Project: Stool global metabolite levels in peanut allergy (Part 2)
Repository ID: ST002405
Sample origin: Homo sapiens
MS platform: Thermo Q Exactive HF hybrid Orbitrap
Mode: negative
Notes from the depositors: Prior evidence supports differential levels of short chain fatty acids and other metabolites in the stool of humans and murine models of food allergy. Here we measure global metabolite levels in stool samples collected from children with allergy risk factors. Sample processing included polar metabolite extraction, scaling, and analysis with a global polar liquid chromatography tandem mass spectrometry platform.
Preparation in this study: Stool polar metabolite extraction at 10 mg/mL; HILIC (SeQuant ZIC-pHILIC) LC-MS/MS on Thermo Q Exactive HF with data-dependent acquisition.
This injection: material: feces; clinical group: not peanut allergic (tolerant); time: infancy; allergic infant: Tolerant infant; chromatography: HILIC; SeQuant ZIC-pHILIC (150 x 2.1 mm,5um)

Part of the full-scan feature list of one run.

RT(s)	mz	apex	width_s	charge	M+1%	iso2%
457	244.0321	2.7e5	12	-	-	-
457	310.0965	1.7e5	14	1	10	-
457	215.0823	1.3e5	19	-	-	-
457	115.0756	1.3e5	28	-	-	-
457	242.1146	9.6e4	14	-	-	-
457	237.0876	8.1e4	29	-	-	-
457	306.1196	7.4e4	12	-	-	-
457	223.0818	7.2e4	20	-	-	-
457	172.0610	7.1e4	9	-	-	-
457	254.0514	5.5e4	19	-	-	-
457	317.1251	4.9e4	19	-	-	-
457	284.0624	4.8e4	19	-	-	-
457	213.0876	4.7e4	16	-	-	-
457	261.0840	4.6e4	10	-	-	-
457	274.1410	4.3e4	12	-	-	-
457	213.1129	4.3e4	10	-	-	-
457	298.0781	3.9e4	18	-	-	-
458	661.1833	2.0e5	15	1	27	5
458	87.0589	9.9e4	25	-	-	-
458	239.0670	8.8e4	15	-	-	-
458	300.0932	7.1e4	19	-	-	-
458	205.0646	6.7e4	23	-	-	-
458	101.0232	6.3e4	44	-	-	-
458	151.0607	6.1e4	19	-	-	-
458	155.0011	6.1e4	16	-	-	-
458	408.1780	4.9e4	14	-	-	-
458	213.0509	4.7e4	10	-	-	-
458	188.0775	4.2e4	12	-	-	-
460	100.0519	2.3e5	11	-	-	-
460	196.0723	1.9e5	11	-	-	-
460	184.0725	1.9e5	13	-	-	-
460	101.0598	1.8e5	52	-	-	-
460	332.0559	1.4e5	12	-	-	-
460	121.0286	1.2e5	34	-	-	-
460	253.0929	6.6e4	16	-	-	-
460	151.0259	6.4e4	16	-	-	-
460	247.0683	4.9e4	12	-	-	-
460	115.0392	4.6e4	15	-	-	-
460	247.0932	4.4e4	20	-	-	-
460	296.1139	4.0e4	19	-	-	-
461	150.0415	1.6e5	18	-	-	-
461	140.0346	1.1e5	12	-	-	-
461	259.0822	7.6e4	18	-	-	-
461	205.0651	7.0e4	16	-	-	-
461	307.0857	6.6e4	14	-	-	-
461	153.0387	6.1e4	8	-	-	-
461	131.0838	6.0e4	10	-	-	-
461	291.0943	5.5e4	8	-	-	-
461	245.1392	5.4e4	12	-	-	-
461	152.0018	4.9e4	15	-	-	-
461	98.0237	4.5e4	14	-	-	-
461	157.0499	4.3e4	26	-	-	-
463	182.0277	1.8e5	12	-	-	-
463	228.0986	1.7e5	26	-	-	-
463	173.0450	8.2e4	15	-	-	-
463	160.0608	6.7e4	30	-	-	-
463	402.0891	6.2e4	11	-	-	-
463	114.9355	5.3e4	21	-	-	-
463	301.1514	5.3e4	25	-	-	-
463	155.0343	5.0e4	13	-	-	-
463	185.0453	4.7e4	25	-	-	-
465	133.0499	2.7e5	10	-	-	-
465	134.0484	1.2e5	12	-	-	-
465	147.0655	1.0e5	15	-	-	-
465	281.1142	1.0e5	30	-	-	-
465	177.0395	9.1e4	12	-	-	-
465	95.9791	5.1e4	24	-	-	-
465	241.0828	4.6e4	10	-	-	-
465	129.0914	4.1e4	7	-	-	-
466	205.0712	1.9e5	23	-	-	-
466	121.0288	1.2e5	8	-	-	-
466	96.9688	9.8e4	25	-	-	-
466	127.0394	5.4e4	18	-	-	-
466	122.0240	5.3e4	37	-	-	-
466	238.0717	4.7e4	10	-	-	-
466	201.0762	4.6e4	17	-	-	-
466	290.1362	4.6e4	11	-	-	-
466	360.1054	4.4e4	10	-	-	-
466	150.0166	4.3e4	10	-	-	-
466	197.0677	4.2e4	21	-	-	-
466	158.0815	4.2e4	19	-	-	-
468	95.0605	1.8e5	11	-	-	-
468	139.0806	1.7e5	11	-	-	-
468	224.0924	7.4e4	12	-	-	-
468	149.0449	6.3e4	13	-	-	-
468	140.0476	5.4e4	11	-	-	-
469	90.0267	1.2e5	72	-	-	-
469	161.0327	1.1e5	13	-	-	-
469	128.0604	1.0e5	12	-	-	-
469	121.0396	5.6e4	6	-	-	-
469	162.0555	5.3e4	14	-	-	-
469	279.1096	5.0e4	11	-	-	-
469	186.0767	4.3e4	10	-	-	-
469	327.1312	3.9e4	13	-	-	-
471	202.1229	2.6e5	10	-	-	-
471	270.0982	1.5e5	16	-	-	-
471	117.0548	1.5e5	16	-	-	-
471	385.0926	1.5e5	18	1	23	-
471	95.0602	1.2e5	13	-	-	-
471	297.1089	9.2e4	14	-	-	-
471	228.0275	4.8e4	10	-	-	-
471	93.0003	4.1e4	8	-	-	-
471	187.0237	4.1e4	13	-	-	-
473	409.1255	2.1e5	11	1	18	-
473	175.0242	1.9e5	13	-	-	-
473	137.0237	1.7e5	11	-	-	-
473	342.1302	1.7e5	10	1	19	-
473	139.0204	1.6e5	16	-	-	-
473	143.1071	1.6e5	9	-	-	-
473	165.0551	1.2e5	81	-	-	-
473	192.0422	1.1e5	15	-	-	-
473	128.0707	9.8e4	14	-	-	-
473	230.0667	7.3e4	16	-	-	-
473	298.1294	7.1e4	27	-	-	-
473	230.1030	7.0e4	15	-	-	-
473	226.0354	6.3e4	11	-	-	-
473	214.0716	5.8e4	8	-	-	-
473	283.0685	5.4e4	16	-	-	-
473	121.0401	5.2e4	11	-	-	-
473	115.0392	5.0e4	20	-	-	-
473	190.0711	4.5e4	16	-	-	-
473	271.1551	4.2e4	32	-	-	-
473	308.1250	3.9e4	19	-	-	-
474	224.0536	1.1e5	11	-	-	-
474	220.0278	9.8e4	9	-	-	-
474	159.0656	6.2e4	25	-	-	-
474	182.0477	4.9e4	6	-	-	-
474	98.0239	4.9e4	11	-	-	-
474	92.0205	4.8e4	19	-	-	-
474	135.0654	4.8e4	26	-	-	-
476	143.1070	1.9e5	48	-	-	-
476	231.1235	1.6e5	12	-	-	-
476	128.0711	9.4e4	16	-	-	-
476	294.0474	7.5e4	12	-	-	-
476	191.0192	6.7e4	21	-	-	-
476	203.0689	6.2e4	18	-	-	-
476	135.0443	5.6e4	29	-	-	-
476	268.0436	4.7e4	11	-	-	-
476	277.0927	4.5e4	16	-	-	-
476	201.1242	4.4e4	9	-	-	-
476	215.0922	4.1e4	13	-	-	-
478	233.0664	2.7e5	15	-	-	-
478	202.0204	2.6e5	12	-	-	-
478	202.1244	2.6e5	10	1	8	-
478	131.0706	9.8e4	33	-	-	-
478	123.9013	7.5e4	16	-	-	-
478	237.0976	6.0e4	18	-	-	-
478	103.9978	4.6e4	7	-	-	-
478	164.5792	4.5e4	10	-	-	-
478	142.0502	4.5e4	13	-	-	-
479	251.1149	1.3e5	18	1	21	-
479	244.0494	1.2e5	17	-	-	-
479	259.1189	8.5e4	14	-	-	-
479	389.1240	7.9e4	18	-	-	-
479	182.0488	7.0e4	9	-	-	-
479	374.1317	6.6e4	9	-	-	-
479	481.2044	6.5e4	10	-	-	-
479	194.0573	6.0e4	20	-	-	-
479	343.2347	5.8e4	18	-	-	-
479	217.0714	5.5e4	37	-	-	-
479	140.9856	5.1e4	12	-	-	-
479	304.9745	4.5e4	9	-	-	-
480	413.1300	1.9e5	18	1	16	-
480	157.1228	1.9e5	178	1	7	-
480	199.0973	1.6e5	16	-	-	-
480	330.1669	1.6e5	13	1	9	-
480	138.9761	1.5e5	10	-	-	-
480	153.0287	1.3e5	17	-	-	-
480	245.0490	1.3e5	13	-	-	-
480	117.0549	1.2e5	10	-	-	-
480	264.0877	8.7e4	15	-	-	-
480	147.0486	7.8e4	12	-	-	-
480	188.0922	7.6e4	20	-	-	-
480	220.0284	6.8e4	6	-	-	-
480	131.0837	6.7e4	18	-	-	-
480	174.9854	5.4e4	73	-	-	-
480	122.0240	5.0e4	19	-	-	-
480	542.1731	4.9e4	12	-	-	-
480	166.9567	4.8e4	15	-	-	-
480	147.0293	4.7e4	13	-	-	-
480	168.0659	4.4e4	7	-	-	-
480	363.1411	4.0e4	18	-	-	-
480	136.4072	3.9e4	24	-	-	-
482	115.0756	1.1e5	29	-	-	-
482	99.0441	9.9e4	15	-	-	-
482	88.0476	6.3e4	21	-	-	-
482	113.0349	6.3e4	32	-	-	-
482	76.9689	5.7e4	12	-	-	-
482	95.9792	5.1e4	26	-	-	-
482	129.7350	5.1e4	13	-	-	-
482	160.9883	5.1e4	10	-	-	-
482	79.9554	4.4e4	6	-	-	-
482	130.4393	4.3e4	13	-	-	-
483	101.0599	1.2e5	31	-	-	-
483	96.9688	1.1e5	20	-	-	-
483	150.0554	1.0e5	46	-	-	-
483	247.1083	7.8e4	19	-	-	-
483	160.0609	7.7e4	19	-	-	-
483	123.9012	6.8e4	14	-	-	-
483	341.1197	6.3e4	27	-	-	-
